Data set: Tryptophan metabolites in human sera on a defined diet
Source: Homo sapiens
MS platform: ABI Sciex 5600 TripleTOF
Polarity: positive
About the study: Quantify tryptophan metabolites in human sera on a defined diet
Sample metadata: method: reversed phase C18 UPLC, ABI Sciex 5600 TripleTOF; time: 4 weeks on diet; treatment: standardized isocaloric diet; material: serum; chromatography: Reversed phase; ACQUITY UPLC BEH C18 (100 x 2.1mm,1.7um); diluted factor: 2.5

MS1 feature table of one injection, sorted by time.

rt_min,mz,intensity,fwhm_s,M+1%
12.23,443.321,4.8e3,16,-
12.23,245.107,1.8e3,14,-
12.27,389.327,1.9e4,14,-
12.27,367.342,8.0e3,14,-
12.27,297.204,2.1e3,14,19
12.27,403.318,1.9e3,11,25
12.34,254.241,1.5e4,11,21
12.34,397.270,2.9e3,16,24
12.42,229.169,7.1e4,7,-
12.42,425.269,6.8e3,14,-
12.42,373.321,5.6e3,16,22
12.42,334.277,3.3e3,9,-
12.42,171.120,2.0e3,7,-
12.42,294.278,1.7e3,18,-
12.50,375.337,1.1e4,11,29
12.50,242.239,6.3e3,7,19
12.50,264.225,6.1e3,9,-
12.50,339.311,2.4e3,14,23
12.54,429.304,5.4e3,9,-
12.54,409.321,4.1e3,9,-
12.54,276.227,3.9e3,14,-
12.54,440.332,2.6e3,14,-
12.54,457.337,1.8e3,16,-
12.54,236.228,1.5e3,14,-
12.54,254.241,1.5e3,18,-
12.57,414.352,1.1e5,9,-
12.57,432.365,1.0e5,9,-
12.57,450.379,7.8e4,9,-
12.57,325.239,4.1e4,7,18
12.57,285.240,2.4e4,7,-
12.57,473.366,1.1e4,16,-
12.57,469.302,9.9e3,9,20
12.65,287.182,1.7e4,7,-
12.65,383.379,3.0e3,9,-
12.65,277.213,1.4e3,7,-
12.69,339.220,9.5e3,9,-
12.69,445.374,4.6e3,7,32
12.69,403.344,3.3e3,14,28
12.69,399.380,2.7e3,9,-
12.69,413.357,2.0e3,16,-
12.69,257.205,1.8e3,9,19
12.69,381.360,1.6e3,16,30
12.77,398.292,2.4e4,7,-
12.77,389.318,1.5e4,11,-
12.77,483.320,1.2e4,9,29
12.77,443.321,1.2e4,9,29
12.77,378.289,6.1e3,9,25
12.77,229.170,5.2e3,9,-
12.77,417.302,4.9e3,7,-
12.77,243.187,4.6e3,7,-
12.77,411.289,4.0e3,9,-
12.77,371.290,3.1e3,9,23
12.77,265.172,3.1e3,7,-
12.77,311.222,2.9e3,7,20
12.77,290.243,2.1e3,16,-
12.77,451.288,1.8e3,9,-
12.77,461.334,1.7e3,7,25
12.80,286.178,6.9e4,9,-
12.80,308.164,2.3e4,7,20
12.84,383.289,5.2e4,7,-
12.84,463.293,5.0e4,7,-
12.84,424.397,3.8e4,7,-
12.84,343.291,2.8e4,7,-
12.84,448.400,3.5e3,9,-
12.84,465.302,2.8e3,7,-
12.84,268.258,2.7e3,11,-
12.84,466.353,2.2e3,14,-
12.88,271.274,5.3e3,7,-
12.88,338.308,4.1e3,21,-
12.88,298.310,2.3e3,11,-
12.88,461.367,2.1e3,18,27
12.88,366.272,1.6e3,21,-
12.92,423.337,4.9e3,11,-
12.92,395.377,2.9e3,11,-
12.92,356.397,2.0e3,7,-
12.92,373.303,1.4e3,14,-
13.00,357.323,3.1e4,9,-
13.00,239.189,1.5e3,12,-
13.00,209.213,1.5e3,9,-
13.03,256.257,8.5e3,9,19
13.03,278.242,6.4e3,9,-
13.03,339.256,4.4e3,7,-
13.03,299.258,4.2e3,9,-
13.03,317.270,1.7e3,23,-
13.03,453.305,1.4e3,7,-
13.03,431.320,1.3e3,9,-
13.07,437.250,3.2e4,9,-
13.07,497.337,1.7e4,9,27
13.07,457.340,1.5e4,9,25
13.07,342.322,5.1e3,18,42
13.07,290.244,1.6e3,14,26
13.07,268.259,1.5e3,11,-
13.11,336.293,5.6e3,9,30
13.11,195.123,3.3e3,14,16
13.11,296.295,2.9e3,14,24
13.11,314.308,2.6e3,9,21
13.11,167.088,2.4e3,14,13
13.11,385.308,1.6e3,9,-
13.15,426.413,2.7e4,7,-
13.15,437.356,4.9e3,7,-
13.15,415.370,2.6e3,9,33
13.19,421.274,9.0e3,16,-
13.19,318.280,4.0e3,21,-
13.19,475.352,2.6e3,21,-
13.19,403.301,1.3e3,9,-
13.23,380.305,7.2e3,7,-
13.23,325.240,4.1e3,16,-
13.23,243.188,2.9e3,9,-
13.23,369.399,2.3e3,39,-
13.23,409.395,1.9e3,11,-
13.23,122.108,1.7e3,37,12
13.23,397.308,1.4e3,7,26
13.30,257.205,8.1e4,7,19
13.30,279.191,1.2e4,7,-
13.30,471.357,6.5e3,12,-
13.30,171.120,4.9e3,7,-
13.30,239.192,2.8e3,7,-
13.30,125.108,1.6e3,9,-
13.34,468.369,1.2e5,7,-
13.34,490.356,2.1e4,7,-
13.34,278.281,5.4e3,18,21
13.38,414.353,3.4e4,9,26
13.38,476.341,2.1e4,9,-
13.38,312.197,8.7e3,7,-
13.38,430.443,3.6e3,7,-
13.38,336.292,3.3e3,12,-
13.38,433.371,3.1e3,9,-
13.38,334.183,2.5e3,7,-
13.38,56.053,2.2e3,11,-
13.38,296.331,2.1e3,14,22
13.38,498.375,1.8e3,11,50
13.38,417.338,1.4e3,21,-
13.42,357.324,2.1e4,12,29
13.42,428.429,1.3e4,7,24
13.42,398.266,1.1e4,9,8
13.42,382.320,7.0e3,7,-
13.42,454.346,5.1e3,14,25
13.42,353.275,4.5e3,21,-
13.42,475.387,3.5e3,12,-
13.42,439.324,2.5e3,7,-
13.42,275.195,1.5e3,12,-
13.42,253.210,1.3e3,12,-
13.46,292.260,4.9e3,9,-
13.46,270.275,4.6e3,9,-
13.46,316.264,4.6e3,9,23
13.46,294.278,4.4e3,9,-
13.46,432.828,1.3e3,9,-
13.49,334.277,3.4e3,9,-
13.49,454.447,3.3e3,7,-
13.49,331.304,2.9e3,14,22
13.49,410.310,1.7e3,14,39
13.49,271.295,1.4e3,39,27
13.53,452.335,7.7e4,9,21
13.53,485.374,5.3e4,7,25
13.53,474.321,5.2e3,11,-
13.57,494.388,1.9e5,9,51
13.57,437.270,5.3e3,11,-
13.57,415.286,4.1e3,11,-
13.57,492.822,2.1e3,11,-
13.57,315.255,1.8e3,7,-
13.57,293.246,1.4e3,9,-
13.61,411.325,1.0e4,9,22
13.61,307.301,6.4e3,16,24
13.61,371.327,4.0e3,7,-
13.65,200.223,6.7e3,7,-
13.65,336.292,3.5e3,14,-
13.65,480.363,3.2e3,14,-
13.65,339.326,1.3e3,37,28
13.69,483.869,1.9e3,12,-
13.69,480.889,1.8e3,12,50
13.69,472.375,1.5e3,18,54
13.72,482.387,6.3e4,7,-
13.72,280.297,2.5e4,21,23
13.72,318.279,1.7e4,9,22
13.72,320.296,1.4e4,23,22
13.72,263.268,4.1e3,21,22
13.72,461.352,3.6e3,9,45
13.72,391.334,3.6e3,28,-
13.72,443.404,3.4e3,14,25
13.72,439.336,3.3e3,7,46
13.72,408.362,1.8e3,12,-
13.72,228.222,1.8e3,14,17
13.72,450.359,1.6e3,9,46
13.72,458.874,1.6e3,9,65
13.72,414.323,1.5e3,34,-
13.72,399.376,1.5e3,12,-
13.72,245.255,1.4e3,18,18
13.72,436.857,1.4e3,9,65
13.72,428.342,1.3e3,9,50
13.76,257.205,1.9e3,7,-
13.80,478.355,5.7e4,7,23
13.84,415.373,2.2e3,9,-
13.84,279.681,1.9e3,18,38
13.84,397.361,1.8e3,14,27
13.88,255.262,3.2e3,9,-
13.88,324.254,2.3e3,16,-
13.88,237.249,2.2e3,11,-
13.88,395.303,2.0e3,11,41
13.88,417.319,1.8e3,16,-
13.88,489.404,1.8e3,11,-
13.88,271.222,1.5e3,18,-
13.92,466.355,2.4e3,14,-
13.92,60.048,2.2e3,74,-
13.92,373.288,1.5e3,11,38
13.92,494.389,1.4e3,9,-
13.95,496.404,2.1e5,9,-
13.95,497.407,1.6e5,9,34
13.95,295.261,1.7e3,9,-
13.95,267.680,1.4e3,28,29
13.99,318.280,1.9e4,14,21
13.99,296.295,1.8e4,16,22
13.99,490.378,6.2e3,12,50
13.99,487.899,3.0e3,12,65
13.99,479.386,2.8e3,14,39
13.99,278.281,1.7e3,14,-
13.99,429.353,1.5e3,7,-
13.99,446.375,1.3e3,12,30
14.03,431.371,2.0e4,7,-
14.03,413.319,3.7e3,16,-
14.03,279.265,3.3e3,9,17
14.03,468.862,2.4e3,9,-
14.03,465.882,1.9e3,14,56
14.03,433.377,1.9e3,9,-
14.03,235.196,1.9e3,9,-
14.03,241.207,1.4e3,14,-
14.03,255.263,1.4e3,9,-
14.07,429.304,9.3e3,7,-
14.07,457.367,2.0e3,14,40
14.07,446.847,1.3e3,16,-
14.11,454.351,9.8e4,9,25
14.15,496.403,2.2e5,11,-
14.15,497.406,1.5e5,9,28
14.15,494.832,7.4e3,11,-
14.15,478.391,3.5e3,7,-
14.18,464.343,6.9e3,9,-
14.18,482.361,3.1e3,7,-
14.22,280.689,2.1e3,9,-
14.22,432.328,2.1e3,14,-
14.22,365.182,1.4e3,11,-
14.26,443.321,1.6e4,9,-
14.26,281.282,1.1e4,11,22
14.26,298.310,1.0e4,11,30
14.26,489.404,3.9e3,9,8
14.26,401.339,3.4e3,9,26
14.26,263.268,3.1e3,11,20
14.26,318.279,2.8e3,9,-
14.26,348.331,1.5e3,11,-
14.30,320.296,1.6e4,11,-
14.30,280.297,7.9e3,11,-
14.30,413.320,5.2e3,11,-
14.30,350.274,3.6e3,11,30
14.30,391.333,3.5e3,14,30
14.30,402.312,1.6e3,14,-
14.30,214.204,1.4e3,9,-
14.30,424.326,1.4e3,14,58
14.34,335.167,1.9e4,7,-
14.34,313.182,3.7e3,9,-
14.34,205.109,3.2e3,9,-
14.34,303.268,3.1e3,7,-
14.34,497.890,1.9e3,9,-
14.34,149.038,1.7e3,9,-
14.34,486.394,1.5e3,14,53
14.34,494.907,1.5e3,9,57
14.38,480.369,1.2e5,14,31
14.38,462.357,3.5e3,9,23
14.41,480.377,6.1e4,21,-
14.41,438.355,4.7e3,9,28
14.45,482.423,3.9e4,7,27
14.49,284.329,1.0e5,18,24
14.49,393.274,4.3e3,11,30
14.53,320.295,3.1e4,9,-
14.53,280.297,1.6e4,11,23
14.53,298.310,1.3e4,14,-
14.53,463.293,6.2e3,9,-
14.53,301.177,6.0e3,9,-
14.53,308.332,4.1e3,9,23
14.53,348.330,2.9e3,9,25
14.53,263.267,2.7e3,11,-
14.53,287.235,2.3e3,9,-
14.53,149.038,1.9e3,9,-
14.53,56.053,1.8e3,28,-
14.53,194.136,1.6e3,9,-
14.53,172.151,1.4e3,11,-
14.57,489.347,3.7e3,9,-
14.57,449.348,3.3e3,16,32
14.57,453.349,1.3e3,18,35
14.61,413.319,9.1e3,25,29
14.61,257.278,5.0e3,12,21
14.61,391.334,3.6e3,30,-
14.61,319.264,2.6e3,11,-
14.61,395.272,2.3e3,12,19
14.61,364.328,2.3e3,11,39
14.61,357.324,1.8e3,14,-
14.61,279.265,1.8e3,9,26
14.61,297.279,1.6e3,9,-
14.61,493.427,1.3e3,14,-
14.64,479.324,1.9e4,9,33
14.64,457.339,7.3e3,9,-
14.64,465.343,4.9e3,12,22
14.64,425.344,3.6e3,23,29
14.64,474.369,2.5e3,12,-
14.64,294.240,2.2e3,7,-
14.64,237.213,1.4e3,11,-
14.68,214.203,2.5e4,7,13
14.68,212.188,1.8e4,7,-
14.68,54.012,1.2e4,48,-
14.68,236.189,9.7e3,7,-
14.68,195.159,6.3e3,11,-
14.68,197.175,6.0e3,7,-
14.68,252.186,5.9e3,7,-
14.68,177.146,5.2e3,7,-
14.68,228.222,2.9e3,7,-
14.68,226.205,2.8e3,9,-
14.68,179.161,2.6e3,7,-
14.68,468.369,2.6e3,7,-
14.68,149.147,2.6e3,7,-
14.72,350.274,5.0e3,9,21
14.72,464.374,4.3e3,9,-
14.72,431.336,1.6e3,18,18
14.76,200.186,9.8e3,7,16
14.76,222.172,6.6e3,7,-
14.76,193.165,6.0e3,11,-
14.76,256.257,5.2e3,9,-
14.76,183.157,3.6e3,9,-
14.76,254.241,3.2e3,18,-
14.76,249.235,2.4e3,5,27
14.76,407.332,2.4e3,18,31
14.76,163.128,2.2e3,7,-
14.76,447.405,2.1e3,28,40
14.76,272.254,2.1e3,7,-
14.76,135.130,1.4e3,9,-
14.80,479.324,4.2e4,7,-
14.80,457.339,2.0e4,7,27
14.80,474.368,4.9e3,7,34
14.80,481.330,2.6e3,16,-
14.84,228.258,2.0e4,7,17
14.84,221.200,3.0e3,14,-
14.84,244.218,3.0e3,7,-
14.84,242.239,2.7e3,11,17
14.84,324.329,2.3e3,18,21
14.84,250.206,2.1e3,9,-
14.84,266.203,1.8e3,7,-
14.87,346.315,3.1e3,21,-
14.87,407.292,2.6e3,7,-
14.87,186.168,2.1e3,7,-
14.91,214.204,7.6e4,9,13
14.91,207.183,2.9e4,11,20
14.91,212.188,2.0e4,11,-
14.91,197.175,1.8e4,9,-
14.91,213.173,1.0e4,9,-
14.91,195.159,7.2e3,7,-
14.91,184.189,6.2e3,9,-
14.91,177.146,5.5e3,12,-
14.91,231.204,4.9e3,14,-
14.91,206.175,4.4e3,7,-
14.91,161.149,4.1e3,9,-
14.91,237.193,3.1e3,14,-
14.91,95.093,1.3e3,14,-
14.95,451.223,5.0e3,12,20
14.95,473.208,1.8e3,14,19
14.99,352.289,8.6e4,12,28
14.99,172.151,4.4e4,9,-
14.99,170.135,4.1e4,9,-
14.99,155.122,3.3e4,9,-
14.99,153.107,2.8e4,9,-
14.99,194.136,2.4e4,9,-
14.99,109.111,1.9e4,9,-
14.99,200.186,1.8e4,9,9
14.99,135.094,1.8e4,9,-
14.99,306.278,1.6e4,14,16
14.99,165.130,1.6e4,9,-
14.99,350.274,9.8e3,9,-
14.99,312.291,8.4e3,9,17
14.99,210.133,7.3e3,9,-
14.99,125.108,7.0e3,9,-
14.99,152.122,7.0e3,14,-
14.99,183.157,6.1e3,14,-
14.99,107.095,5.2e3,9,-
14.99,193.129,4.6e3,7,-
14.99,375.369,3.5e3,16,22
14.99,222.171,3.0e3,9,-
14.99,166.136,2.9e3,14,-
14.99,93.077,2.4e3,11,-
14.99,67.058,2.2e3,11,-
14.99,91.061,2.2e3,9,-
14.99,163.128,1.8e3,9,-
14.99,81.076,1.6e3,12,-
14.99,330.305,1.6e3,18,-
14.99,164.122,1.6e3,9,-
14.99,111.090,1.5e3,14,-
14.99,294.278,1.5e3,9,-
14.99,368.266,1.4e3,14,-
15.07,401.341,4.7e3,9,28
15.10,482.386,1.6e4,9,27
15.10,186.169,5.3e3,7,-
15.10,169.140,2.7e3,12,-
15.10,341.347,1.8e3,9,-
15.18,493.341,4.0e4,7,30
15.18,471.356,1.9e4,7,26
15.18,488.385,4.9e3,7,-
